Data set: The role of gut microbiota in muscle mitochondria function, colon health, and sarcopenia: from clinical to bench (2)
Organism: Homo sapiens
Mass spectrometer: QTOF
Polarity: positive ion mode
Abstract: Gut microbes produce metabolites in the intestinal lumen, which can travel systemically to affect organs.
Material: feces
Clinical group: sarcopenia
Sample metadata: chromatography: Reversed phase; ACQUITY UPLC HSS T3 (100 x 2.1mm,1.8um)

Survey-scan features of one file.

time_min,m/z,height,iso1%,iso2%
4.48,178.117,3.2e4,7,-
4.48,259.135,1.8e4,9,-
4.48,473.299,1.6e4,22,3
4.48,177.110,1.5e4,-,-
4.48,275.109,1.7e3,-,-
4.48,220.127,1.7e3,-,-
4.49,236.146,4.4e3,-,-
4.49,176.102,3.7e3,-,-
4.49,304.121,2.2e3,-,-
4.51,265.141,2.0e3,-,-
4.51,225.148,1.8e3,-,-
4.51,611.342,1.5e3,28,-
4.56,418.212,2.5e3,24,-
4.58,317.136,3.2e3,16,-
4.59,305.185,2.7e3,24,-
4.60,181.024,3.2e3,-,-
4.61,448.342,4.4e4,20,2
4.61,430.332,3.7e4,20,3
4.61,229.141,1.1e4,9,-
4.61,207.159,8.3e3,9,-
4.66,200.128,2.5e3,-,-
4.66,388.175,1.7e3,-,-
4.69,601.347,1.3e4,23,5
4.69,623.330,7.3e3,27,-
4.69,183.078,2.0e3,-,-
4.69,205.060,1.9e3,-,-
4.72,593.333,5.1e4,27,-
4.73,595.350,5.5e5,34,4
4.73,617.330,7.6e3,27,5
4.74,591.316,4.7e3,31,-
4.74,633.296,1.6e3,40,-
4.77,625.358,8.7e3,27,-
4.80,343.162,2.1e3,-,-
4.81,321.181,5.7e3,17,-
4.86,448.342,3.4e3,-,-
4.86,430.331,2.5e3,26,-
4.86,212.128,1.8e3,-,-
4.91,321.131,1.9e3,15,-
4.91,263.127,1.8e3,-,-
4.95,625.358,8.0e3,30,7
